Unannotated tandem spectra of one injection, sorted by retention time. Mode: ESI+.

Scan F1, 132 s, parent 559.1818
234.9898 | 24.7;
264.0803 | 11.6;
265.0876 | 18.2;
269.0469 | 10.8;
281.0829 | 13.4;
283.0988 | 50.9;
307.0983 | 16.5;
319.0992 | 12.4;
324.1006 | 11.1;
325.1086 | 35.3;
337.1097 | 39.4;
409.1314 | 19.9;
427.1413 | 100.0;
428.1445 | 15.9

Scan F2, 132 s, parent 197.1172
69.0341 | 24.3;
71.0497 | 22.2;
83.0497 | 31.0;
107.0859 | 58.6;
109.0650 | 16.8;
109.1014 | 22.3;
113.0600 | 100.0;
133.1013 | 41.7;
137.0961 | 54.7;
151.1117 | 21.7;
161.0961 | 20.3;
167.1066 | 18.6;
179.1066 | 49.9;
197.1172 | 47.4

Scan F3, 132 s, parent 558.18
234.9900 | 17.2;
249.0574 | 17.8;
264.0807 | 34.5;
265.0886 | 14.6;
281.0827 | 32.5;
283.0986 | 41.0;
306.0905 | 14.3;
307.0979 | 18.5;
319.0984 | 15.1;
324.1017 | 34.8;
325.1084 | 30.8;
337.1096 | 60.3;
409.1313 | 19.9;
427.1413 | 100.0

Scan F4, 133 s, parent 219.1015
129.0699 | 13.3;
131.0856 | 29.9;
141.0699 | 17.4;
157.0648 | 18.6;
159.0064 | 13.5;
159.0804 | 27.9;
169.0648 | 13.2;
174.0675 | 46.3;
175.0748 | 14.8;
186.0678 | 11.1;
189.0910 | 100.0;
190.0942 | 8.3;
201.0910 | 39.9;
219.1016 | 39.0

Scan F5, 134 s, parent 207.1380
55.0549 | 10.3;
69.0341 | 23.7;
105.0702 | 5.8;
121.0649 | 46.1;
123.0806 | 15.3;
133.0648 | 26.3;
135.0802 | 7.2;
149.0960 | 6.1;
161.0596 | 7.2;
163.1116 | 100.0;
164.1151 | 8.5;
184.9692 | 13.0;
189.1275 | 7.7;
207.1376 | 14.2

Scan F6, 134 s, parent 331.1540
137.0597 | 99.8;
149.0597 | 18.6;
151.0753 | 100.0;
157.0647 | 22.6;
161.0599 | 22.4;
163.0752 | 27.2;
189.0910 | 35.4;
195.0803 | 25.9;
221.0959 | 19.1;
227.1064 | 58.8;
253.0858 | 29.3;
253.1222 | 29.1;
255.1014 | 31.5;
285.1118 | 22.7

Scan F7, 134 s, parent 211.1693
69.0705 | 17.4;
81.0704 | 14.7;
95.0859 | 40.7;
107.0858 | 20.7;
109.0650 | 14.0;
109.1014 | 100.0;
119.0858 | 21.2;
123.0808 | 14.6;
123.1172 | 14.0;
133.1013 | 18.7;
135.1169 | 77.2;
137.0960 | 19.5;
175.1481 | 15.7;
193.1584 | 14.6

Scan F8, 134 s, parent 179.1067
91.0547 | 4.4;
93.0703 | 11.4;
105.0702 | 8.1;
107.0858 | 32.1;
119.0857 | 4.6;
121.0649 | 5.8;
133.1012 | 56.5;
134.1045 | 3.4;
134.9561 | 8.0;
135.1168 | 3.5;
137.0596 | 3.1;
150.9512 | 3.6;
161.0960 | 26.8;
179.1065 | 100.0

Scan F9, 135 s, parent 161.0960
91.0546 | 11.8;
105.0701 | 44.4;
119.0857 | 6.0;
131.0854 | 4.9;
133.0651 | 4.7;
133.1011 | 100.0;
134.1044 | 5.4;
161.0959 | 41.4

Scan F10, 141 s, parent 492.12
135.0440 | 7.7;
145.0282 | 12.0;
163.0387 | 100.0;
164.0421 | 16.1;
181.0492 | 6.7

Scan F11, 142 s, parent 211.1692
69.0704 | 15.2;
81.0703 | 16.2;
95.0858 | 34.3;
107.0857 | 18.7;
109.0650 | 11.4;
109.1013 | 100.0;
119.0856 | 21.8;
123.0804 | 13.5;
133.1011 | 18.1;
135.1167 | 72.8;
137.0959 | 16.6;
151.1479 | 15.1;
175.1480 | 15.5;
193.1584 | 11.5

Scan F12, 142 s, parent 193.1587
81.0704 | 21.8;
83.0496 | 20.6;
95.0859 | 44.1;
107.0858 | 29.4;
109.1014 | 69.3;
119.0857 | 48.2;
121.1013 | 28.2;
123.0805 | 30.3;
133.1012 | 37.8;
135.1168 | 100.0;
137.0960 | 30.0;
149.1324 | 19.7;
175.1480 | 43.5;
193.1586 | 71.1

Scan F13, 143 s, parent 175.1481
55.0549 | 3.2;
69.0705 | 9.3;
81.0704 | 8.8;
95.0859 | 5.6;
105.0702 | 11.7;
107.0859 | 4.9;
119.0857 | 59.8;
120.0890 | 2.5;
132.9584 | 4.4;
133.1012 | 59.9;
134.1041 | 3.0;
147.1168 | 10.3;
175.1481 | 100.0

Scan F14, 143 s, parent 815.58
257.8840 | 0.6;
428.0861 | 0.6;
644.1945 | 0.6;
815.5810 | 100.0

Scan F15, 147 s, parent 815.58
64.1775 | 8.2;
87.9356 | 0.6;
815.5794 | 100.0

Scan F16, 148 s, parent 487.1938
64.0087 | 20.3;
64.0124 | 4.0;
114.0915 | 17.0;
379.1153 | 6.7;
382.1384 | 20.8;
383.1434 | 7.6;
394.1382 | 26.9;
397.1253 | 18.5;
412.1487 | 100.0;
413.1509 | 14.7;
487.1925 | 40.7

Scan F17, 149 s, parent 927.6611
927.6611 | 100.0

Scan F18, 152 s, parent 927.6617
64.4265 | 3.5;
927.6602 | 100.0

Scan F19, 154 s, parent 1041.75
1040.7446 | 84.7;
1041.7469 | 100.0

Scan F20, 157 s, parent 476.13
119.0492 | 10.7;
147.0439 | 100.0;
148.0472 | 19.1;
181.0493 | 5.7

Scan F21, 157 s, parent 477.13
119.0492 | 11.0;
120.0526 | 5.6;
147.0439 | 100.0;
148.0472 | 61.3;
149.0494 | 7.0;
181.0493 | 5.7

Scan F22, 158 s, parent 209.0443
133.0285 | 4.7;
149.0233 | 6.8;
149.0596 | 4.3;
150.0310 | 19.6;
165.0544 | 5.7;
177.0181 | 42.3;
181.0493 | 12.3;
184.9690 | 7.6;
185.9278 | 4.6;
186.9271 | 4.3;
191.0334 | 3.3;
194.0209 | 32.4;
203.9383 | 9.5;
209.0443 | 100.0

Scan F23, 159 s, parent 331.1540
119.0493 | 17.8;
137.0596 | 89.7;
149.0597 | 17.4;
151.0753 | 100.0;
157.0646 | 19.8;
163.0752 | 28.8;
189.0910 | 31.7;
195.0803 | 25.8;
223.0752 | 17.3;
227.1065 | 62.4;
253.0859 | 22.8;
253.1221 | 31.2;
255.1015 | 31.0;
285.1111 | 22.5

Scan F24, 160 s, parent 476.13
114.0913 | 5.3;
119.0491 | 11.5;
147.0438 | 100.0;
148.0471 | 18.9;
181.0492 | 5.6

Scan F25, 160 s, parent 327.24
96.0810 | 4.6;
114.0914 | 100.0;
115.0945 | 5.2;
131.0491 | 4.3;
133.0645 | 8.3;
137.0594 | 17.3;
163.0750 | 11.9;
209.1638 | 5.3;
228.1589 | 9.6

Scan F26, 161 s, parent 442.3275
96.0810 | 4.6;
114.0914 | 100.0;
132.1018 | 4.3;
209.1646 | 5.5;
227.1748 | 9.0;
228.1590 | 34.7;
245.1854 | 10.0;
340.2587 | 4.6;
341.2421 | 10.5;
358.2688 | 5.7

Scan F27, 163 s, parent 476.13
119.0494 | 12.0;
147.0441 | 100.0;
148.0475 | 19.0

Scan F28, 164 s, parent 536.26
114.0916 | 7.6;
147.0440 | 100.0;
148.0472 | 17.7;
149.0957 | 8.1

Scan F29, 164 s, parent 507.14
64.0733 | 16.4;
114.0917 | 8.7;
117.0338 | 7.3;
145.0283 | 65.1;
146.0316 | 37.7;
177.0544 | 100.0;
178.0577 | 67.9;
179.0599 | 9.9;
181.0489 | 7.8;
182.0529 | 5.1;
345.0956 | 4.3

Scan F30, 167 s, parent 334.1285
83.0495 | 45.3;
84.0449 | 5.9;
105.0336 | 100.0;
110.0601 | 51.8;
111.0442 | 26.5;
114.0914 | 6.5;
128.0707 | 16.2

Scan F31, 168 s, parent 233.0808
55.0548 | 15.1;
83.0495 | 100.0;
105.0336 | 26.9;
111.0441 | 33.8

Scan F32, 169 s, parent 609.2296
114.0913 | 11.5;
177.0534 | 7.1;
301.0696 | 33.8;
379.1133 | 12.2;
382.1363 | 22.8;
394.1384 | 30.2;
397.1248 | 28.9;
411.1391 | 7.5;
412.1487 | 100.0;
413.1527 | 12.0;
609.2291 | 14.5

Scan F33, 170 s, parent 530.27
95.1331 | 1.0;
114.0916 | 12.1;
209.1655 | 1.5;
275.0729 | 1.9;
335.0945 | 20.9;
336.0980 | 3.8;
397.2188 | 10.5;
398.2219 | 5.8;
512.2536 | 1.0;
530.2645 | 100.0

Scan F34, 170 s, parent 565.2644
114.0914 | 16.4;
145.0278 | 13.8;
177.0542 | 100.0

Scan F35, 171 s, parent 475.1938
63.9048 | 71.6;
96.0807 | 4.5;
114.0913 | 34.4;
147.0438 | 67.9;
148.0462 | 4.9;
205.0472 | 7.3;
219.0632 | 6.8;
228.1591 | 4.0;
234.0855 | 100.0;
235.0881 | 5.8

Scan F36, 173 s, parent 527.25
114.0915 | 6.8;
226.1340 | 0.9;
234.9240 | 1.0;
395.2027 | 11.7;
396.2058 | 1.0;
525.4630 | 1.0;
527.2450 | 100.0

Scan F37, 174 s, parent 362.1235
244.0597 | 6.9;
272.0545 | 58.3;
287.0783 | 15.5;
315.0727 | 21.2;
330.0963 | 100.0;
331.0989 | 7.9;
346.1431 | 12.3;
347.1504 | 4.5

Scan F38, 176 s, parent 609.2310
114.0917 | 18.9;
175.0363 | 13.0;
363.1222 | 5.6;
379.1134 | 13.2;
380.1208 | 4.6;
381.1323 | 4.4;
382.1389 | 23.8;
383.1441 | 4.5;
394.1387 | 31.8;
397.1252 | 30.7;
411.1409 | 6.2;
412.1498 | 100.0;
413.1536 | 16.8;
609.2277 | 15.0

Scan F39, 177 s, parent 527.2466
114.0914 | 2.3;
335.0927 | 0.7;
395.2035 | 11.8;
395.2506 | 0.9;
396.2079 | 0.6;
527.2456 | 100.0

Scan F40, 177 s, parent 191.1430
95.0858 | 10.3;
105.0701 | 12.1;
107.0857 | 29.9;
109.0650 | 16.7;
109.1013 | 68.0;
121.1011 | 24.0;
131.0854 | 30.4;
133.1010 | 25.3;
135.0802 | 61.6;
147.1165 | 10.4;
149.0959 | 13.8;
149.1320 | 13.4;
173.1322 | 47.0;
191.1427 | 100.0

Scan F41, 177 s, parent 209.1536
95.0858 | 12.1;
107.0858 | 17.8;
109.0649 | 100.0;
121.1011 | 13.3;
123.0805 | 14.3;
135.0802 | 28.6;
149.1321 | 10.0;
151.1113 | 29.7;
173.1326 | 12.7;
185.9274 | 13.4;
186.9264 | 12.6;
191.1427 | 31.2;
203.9379 | 25.5;
209.1532 | 11.4

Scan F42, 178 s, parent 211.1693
69.0704 | 15.7;
81.0702 | 17.4;
95.0858 | 37.8;
107.0857 | 21.9;
109.0649 | 15.0;
109.1013 | 100.0;
119.0855 | 20.1;
123.0803 | 14.3;
123.1167 | 14.4;
133.1011 | 20.6;
135.1167 | 71.2;
137.0959 | 17.7;
151.1479 | 16.4;
175.1478 | 17.2

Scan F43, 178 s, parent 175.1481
55.0548 | 2.9;
63.9911 | 3.1;
69.0704 | 9.6;
81.0703 | 9.0;
95.0858 | 4.8;
105.0700 | 11.3;
107.0857 | 5.1;
119.0856 | 52.7;
120.0888 | 2.7;
133.1011 | 59.9;
134.1043 | 3.1;
147.1167 | 8.5;
160.1247 | 2.6;
175.1479 | 100.0

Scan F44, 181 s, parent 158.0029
55.9350 | 27.0;
78.9974 | 18.4;
88.9687 | 4.4;
90.9480 | 5.2;
97.0078 | 29.5;
106.9921 | 98.7;
107.9506 | 4.7;
115.9641 | 10.4;
117.9594 | 5.3;
125.0025 | 100.0;
128.9506 | 30.1;
135.9451 | 15.7;
146.9611 | 9.1;
153.9556 | 5.3

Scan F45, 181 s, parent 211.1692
69.0703 | 46.3;
71.0497 | 47.4;
81.0703 | 42.7;
83.0859 | 36.8;
93.0703 | 37.0;
95.0858 | 61.0;
99.0445 | 43.0;
107.0855 | 98.6;
109.1013 | 82.5;
123.1166 | 37.8;
135.1167 | 100.0;
149.1322 | 32.7;
175.1480 | 32.5;
187.9163 | 35.8

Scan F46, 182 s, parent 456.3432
96.0808 | 4.3;
114.0914 | 100.0;
132.1013 | 4.3;
227.1750 | 5.9;
228.1588 | 31.5;
245.1857 | 10.4;
340.2581 | 5.1;
341.2413 | 9.5

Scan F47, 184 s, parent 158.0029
55.9350 | 26.5;
78.9974 | 18.8;
88.9687 | 4.4;
90.9480 | 6.1;
97.0078 | 30.8;
106.9921 | 98.4;
107.9505 | 4.6;
115.9640 | 9.6;
117.9595 | 5.0;
125.0024 | 100.0;
128.9506 | 31.6;
135.9451 | 15.6;
146.9611 | 9.3;
153.9555 | 5.4

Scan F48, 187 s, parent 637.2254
114.0914 | 8.6;
175.0370 | 4.2;
249.8187 | 4.1;
395.1064 | 5.1;
410.1319 | 18.0;
425.1197 | 36.8;
440.1431 | 100.0;
441.1476 | 9.7;
506.4721 | 5.0;
583.4025 | 4.1;
585.0463 | 4.4;
587.3747 | 5.1;
637.2247 | 7.6

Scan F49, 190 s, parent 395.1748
98.0966 | 100.0;
182.1536 | 17.1;
311.1164 | 51.2

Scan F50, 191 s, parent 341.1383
123.0442 | 7.4;
131.0491 | 7.6;
133.0646 | 11.0;
134.0360 | 8.0;
135.0440 | 100.0;
137.0596 | 7.6;
149.0594 | 34.2;
161.0593 | 9.9;
173.0594 | 10.8;
187.0750 | 8.2;
193.0493 | 6.2;
309.1110 | 7.1;
326.1137 | 10.3;
341.1377 | 55.4

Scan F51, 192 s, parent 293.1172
83.0496 | 14.3;
105.0337 | 19.4;
105.0702 | 9.9;
111.0443 | 6.9;
121.0648 | 14.4;
131.0492 | 61.8;
133.0648 | 100.0;
135.0440 | 28.5;
149.0596 | 22.9;
161.0595 | 81.9;
173.0595 | 7.5;
235.1113 | 11.1;
263.1058 | 10.2;
293.1164 | 10.8

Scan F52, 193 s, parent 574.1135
135.0440 | 100.0;
157.9656 | 12.7;
169.9658 | 12.0;
207.9813 | 11.7;
276.0072 | 19.7;
277.0143 | 14.7;
295.0251 | 18.9;
352.0394 | 52.5;
353.0441 | 20.7;
382.0517 | 16.2;
383.0576 | 41.9;
384.0636 | 15.1;
396.0658 | 36.3;
414.0726 | 20.4

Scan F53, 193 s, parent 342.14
123.0441 | 6.0;
131.0493 | 7.6;
133.0650 | 9.2;
134.0363 | 8.6;
135.0441 | 100.0;
136.0472 | 14.4;
149.0597 | 28.5;
150.0631 | 6.7;
161.0594 | 6.0;
173.0593 | 7.3;
187.0753 | 7.5;
193.0495 | 8.2;
326.1145 | 7.9;
342.1408 | 21.7

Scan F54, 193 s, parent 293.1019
55.0550 | 7.9;
63.9008 | 12.5;
83.0496 | 72.1;
105.0338 | 100.0;
105.0701 | 8.5;
111.0443 | 36.5;
121.0650 | 13.6;
131.0492 | 54.3;
133.0648 | 86.9;
135.0440 | 26.1;
149.0596 | 19.3;
161.0596 | 74.7;
235.1114 | 9.0;
263.1062 | 8.2

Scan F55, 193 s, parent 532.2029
69.0342 | 13.0;
83.0496 | 100.0;
85.0289 | 20.6;
97.0289 | 10.8;
99.0444 | 10.4;
105.0338 | 81.2;
109.0287 | 64.2;
111.0443 | 78.6;
127.0391 | 44.4;
129.0549 | 4.7;
145.0491 | 9.1;
171.0641 | 4.6;
233.0807 | 20.8

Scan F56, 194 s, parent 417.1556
98.0968 | 9.2;
107.0493 | 4.9;
114.0913 | 4.3;
131.0493 | 7.0;
163.0753 | 6.5;
167.0701 | 100.0;
168.0738 | 5.5;
173.0594 | 28.3;
181.0493 | 57.6;
182.1539 | 4.6;
191.0698 | 31.2;
233.0807 | 4.3;
417.1556 | 35.3

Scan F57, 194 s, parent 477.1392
300.0623 | 28.4;
315.0858 | 100.0;
316.0891 | 12.1

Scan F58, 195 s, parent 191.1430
71.0496 | 38.2;
93.0701 | 22.1;
105.0700 | 28.8;
105.9632 | 22.0;
107.0857 | 87.8;
109.1013 | 90.2;
121.1011 | 64.5;
131.0855 | 47.0;
133.1011 | 36.6;
135.0802 | 21.6;
147.1167 | 28.8;
149.1321 | 26.8;
173.1324 | 61.3;
191.1427 | 100.0

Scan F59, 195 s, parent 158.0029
55.9350 | 24.1;
74.9380 | 4.2;
78.9974 | 18.7;
90.9480 | 4.7;
97.0078 | 30.8;
106.9921 | 96.9;
107.9506 | 4.6;
115.9641 | 10.7;
117.9595 | 5.1;
125.0025 | 100.0;
128.9507 | 28.0;
135.9451 | 14.4;
146.9611 | 7.9;
153.9556 | 4.1

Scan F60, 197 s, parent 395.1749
98.0967 | 100.0;
182.1535 | 16.2;
311.1165 | 55.7

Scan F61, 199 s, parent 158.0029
55.9350 | 23.4;
78.9975 | 18.6;
90.9480 | 5.2;
97.0078 | 30.7;
106.9921 | 91.7;
107.9506 | 4.2;
115.9641 | 10.0;
117.9595 | 5.8;
125.0025 | 100.0;
128.9507 | 28.9;
135.9451 | 14.3;
146.9612 | 7.9;
153.9557 | 4.3

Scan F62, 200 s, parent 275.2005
67.0548 | 35.3;
79.0547 | 27.7;
81.0703 | 46.4;
91.0546 | 50.1;
93.0703 | 40.1;
95.0858 | 33.2;
105.0702 | 78.7;
107.0857 | 37.3;
119.0855 | 71.3;
131.0853 | 28.5;
133.1011 | 100.0;
145.1009 | 32.0;
147.1167 | 59.0;
275.2001 | 65.4

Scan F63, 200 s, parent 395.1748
98.0967 | 100.0;
182.1536 | 15.6;
311.1166 | 52.7;
312.1195 | 4.3

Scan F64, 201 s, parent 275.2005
69.0704 | 24.2;
79.0546 | 27.7;
81.0703 | 49.3;
91.0545 | 39.9;
93.0702 | 31.7;
95.0858 | 34.5;
105.0700 | 71.0;
107.0857 | 33.5;
119.0855 | 69.3;
121.1012 | 25.1;
133.1010 | 100.0;
145.1010 | 25.8;
147.1165 | 58.9;
275.2002 | 85.0

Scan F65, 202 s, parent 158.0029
55.9350 | 23.1;
78.9975 | 19.4;
88.9687 | 4.2;
90.9480 | 4.1;
97.0079 | 28.3;
106.9921 | 100.0;
115.9642 | 10.0;
117.9596 | 5.7;
125.0025 | 96.4;
128.9507 | 28.0;
135.9451 | 12.8;
146.9612 | 7.5

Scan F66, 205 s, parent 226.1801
55.0549 | 33.5;
57.0706 | 24.6;
69.0704 | 33.0;
81.0703 | 73.1;
83.0859 | 80.1;
93.0702 | 30.4;
95.0859 | 62.5;
97.1014 | 50.0;
100.0759 | 21.7;
107.0858 | 48.6;
121.1012 | 37.6;
163.1479 | 51.5;
180.1744 | 100.0;
226.1793 | 35.9

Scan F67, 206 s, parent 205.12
84.9600 | 13.6;
93.0703 | 14.5;
105.0698 | 12.8;
109.1010 | 15.8;
119.0856 | 24.0;
121.1011 | 24.0;
123.1168 | 36.1;
135.1166 | 29.9;
145.1010 | 100.0;
147.0803 | 68.2;
149.1324 | 18.4;
163.1115 | 51.5;
187.1121 | 13.5;
205.1212 | 13.4

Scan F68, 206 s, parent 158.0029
55.9350 | 23.0;
74.9380 | 4.7;
78.9974 | 17.9;
90.9480 | 5.0;
97.0078 | 31.5;
106.9921 | 100.0;
107.9505 | 4.3;
115.9641 | 12.1;
117.9595 | 6.0;
125.0024 | 99.9;
128.9506 | 29.2;
135.9451 | 13.5;
146.9610 | 7.7;
153.9556 | 4.9

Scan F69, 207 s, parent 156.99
53.9397 | 4.3;
74.9380 | 19.1;
78.9974 | 16.8;
92.9484 | 5.6;
97.0078 | 30.4;
106.9921 | 91.7;
115.9641 | 57.8;
125.0024 | 100.0;
126.9555 | 6.3;
133.9745 | 10.2

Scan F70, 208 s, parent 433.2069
55.0549 | 6.5;
83.0496 | 9.7;
111.0442 | 21.6;
127.0755 | 6.0;
155.0701 | 100.0;
156.0736 | 4.2;
173.0807 | 19.5;
217.1069 | 8.2

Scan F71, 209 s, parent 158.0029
55.9351 | 23.9;
72.9376 | 4.2;
74.9381 | 5.0;
78.9975 | 20.0;
90.9480 | 5.1;
97.0079 | 30.9;
106.9922 | 100.0;
107.9506 | 4.5;
115.9642 | 14.1;
117.9595 | 7.3;
125.0025 | 96.3;
128.9507 | 28.2;
135.9452 | 13.4;
146.9612 | 7.8

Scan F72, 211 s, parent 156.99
53.9397 | 4.5;
74.9380 | 19.3;
78.9974 | 15.2;
92.9483 | 5.5;
97.0079 | 31.5;
106.9921 | 88.6;
115.9641 | 61.2;
125.0025 | 100.0;
126.9553 | 7.2;
133.9745 | 10.6

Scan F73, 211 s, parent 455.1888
96.8971 | 1.2;
102.8812 | 1.0;
115.9224 | 1.1;
184.8080 | 1.1;
344.7483 | 1.3;
455.1881 | 100.0

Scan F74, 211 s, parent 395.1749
98.0967 | 100.0;
182.1536 | 17.7;
311.1165 | 54.3;
312.1203 | 4.8

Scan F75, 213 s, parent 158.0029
55.9350 | 22.3;
74.9379 | 4.6;
78.9974 | 20.1;
90.9480 | 5.1;
97.0079 | 30.9;
106.9921 | 99.8;
115.9641 | 11.1;
117.9595 | 5.4;
125.0025 | 100.0;
128.9507 | 26.7;
135.9452 | 13.1;
146.9612 | 7.4;
153.9557 | 4.2

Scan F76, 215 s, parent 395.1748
98.0967 | 100.0;
182.1538 | 16.2;
311.1164 | 46.1;
312.1182 | 4.8

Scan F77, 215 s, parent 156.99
53.9397 | 4.1;
74.9380 | 19.8;
78.9974 | 18.0;
92.9484 | 7.6;
97.0079 | 31.3;
106.9921 | 95.4;
115.9641 | 72.7;
125.0025 | 100.0;
126.9553 | 5.4;
133.9744 | 12.1

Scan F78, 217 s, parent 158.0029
55.9351 | 19.6;
74.9381 | 4.7;
78.9975 | 19.4;
90.9481 | 4.6;
97.0079 | 30.4;
106.9922 | 100.0;
107.9506 | 4.3;
115.9642 | 14.5;
117.9596 | 7.5;
125.0026 | 99.7;
128.9507 | 26.7;
135.9453 | 13.0;
146.9612 | 7.1

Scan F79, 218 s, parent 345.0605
285.0386 | 9.3;
313.0337 | 100.0;
314.0384 | 13.8;
315.0130 | 15.0;
330.0362 | 87.2;
331.0396 | 9.4;
345.0599 | 70.1

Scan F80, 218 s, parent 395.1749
98.0966 | 100.0;
182.1537 | 16.4;
311.1165 | 48.5;
312.1208 | 4.1

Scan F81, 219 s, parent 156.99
63.9421 | 4.4;
74.9380 | 22.2;
78.9974 | 16.4;
92.9484 | 5.8;
97.0078 | 32.1;
106.9921 | 90.1;
115.9641 | 72.9;
125.0025 | 100.0;
126.9553 | 6.5;
133.9744 | 11.8

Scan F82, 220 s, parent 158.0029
55.9351 | 20.4;
74.9380 | 4.9;
78.9975 | 18.3;
90.9480 | 4.9;
97.0079 | 30.3;
106.9921 | 100.0;
107.9506 | 4.1;
115.9642 | 12.4;
117.9596 | 6.5;
125.0025 | 96.3;
128.9507 | 25.0;
135.9453 | 13.7;
146.9612 | 7.0;
153.9557 | 4.1

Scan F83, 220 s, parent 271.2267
55.0549 | 43.8;
67.0548 | 29.8;
69.0704 | 100.0;
81.0703 | 77.1;
83.0860 | 73.8;
93.0699 | 26.4;
95.0858 | 85.5;
97.1014 | 76.2;
107.0857 | 26.6;
109.1014 | 41.8;
119.0857 | 29.6;
121.1012 | 39.2;
135.1166 | 47.3;
147.1165 | 34.9

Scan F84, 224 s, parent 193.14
100.0760 | 7.5;
119.0493 | 100.0;
120.0525 | 15.8;
193.1416 | 11.0

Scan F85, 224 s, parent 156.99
53.9397 | 4.2;
74.9380 | 21.1;
78.9975 | 17.0;
92.9484 | 6.9;
97.0079 | 31.6;
106.9922 | 93.9;
115.9642 | 70.0;
125.0025 | 100.0;
126.9553 | 5.9;
133.9745 | 11.6

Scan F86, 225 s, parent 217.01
61.0112 | 18.7;
64.9850 | 6.7;
79.0216 | 4.6;
139.0001 | 9.1;
157.0108 | 100.0;
159.1170 | 5.7;
174.9850 | 5.0

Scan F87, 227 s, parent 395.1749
98.0967 | 100.0;
182.1539 | 16.8;
311.1167 | 49.5;
312.1189 | 4.8

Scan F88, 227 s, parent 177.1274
81.0703 | 49.5;
93.0702 | 17.7;
95.0494 | 40.8;
95.0858 | 28.9;
107.0858 | 15.3;
119.0855 | 14.6;
121.0648 | 15.0;
128.9506 | 15.3;
131.0857 | 19.9;
133.1010 | 21.8;
149.0958 | 12.1;
149.1322 | 13.3;
159.1167 | 26.5;
177.1271 | 100.0

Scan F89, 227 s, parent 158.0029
55.9351 | 23.1;
74.9380 | 5.6;
78.9975 | 18.9;
90.9481 | 4.9;
97.0079 | 31.4;
106.9922 | 100.0;
115.9642 | 13.4;
117.9596 | 7.6;
125.0026 | 99.6;
128.9508 | 26.5;
135.9452 | 12.9;
146.9612 | 7.1;
153.9556 | 4.0

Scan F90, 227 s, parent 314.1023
284.0548 | 100.0;
285.0580 | 7.7;
299.0784 | 48.9;
300.0828 | 4.2;
314.1018 | 44.7

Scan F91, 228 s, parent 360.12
283.0594 | 6.7;
295.0598 | 50.7;
296.0633 | 22.6;
298.0831 | 25.5;
299.0870 | 9.2;
313.0708 | 4.2;
325.0701 | 22.9;
326.0772 | 52.6;
327.0811 | 20.7;
329.0643 | 7.4;
343.0807 | 100.0;
344.0861 | 73.1;
345.0912 | 17.4;
360.1155 | 35.9

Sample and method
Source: Euphorbiaceae
Acquired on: Q-Exactive Plus
Study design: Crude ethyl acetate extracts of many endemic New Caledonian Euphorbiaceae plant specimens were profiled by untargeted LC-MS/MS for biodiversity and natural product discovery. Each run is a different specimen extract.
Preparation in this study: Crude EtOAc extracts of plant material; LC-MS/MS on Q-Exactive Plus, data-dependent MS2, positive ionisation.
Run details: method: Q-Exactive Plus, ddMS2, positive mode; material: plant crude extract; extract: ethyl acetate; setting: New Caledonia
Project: New Caledonian Euphorbiaceae part2
Accession: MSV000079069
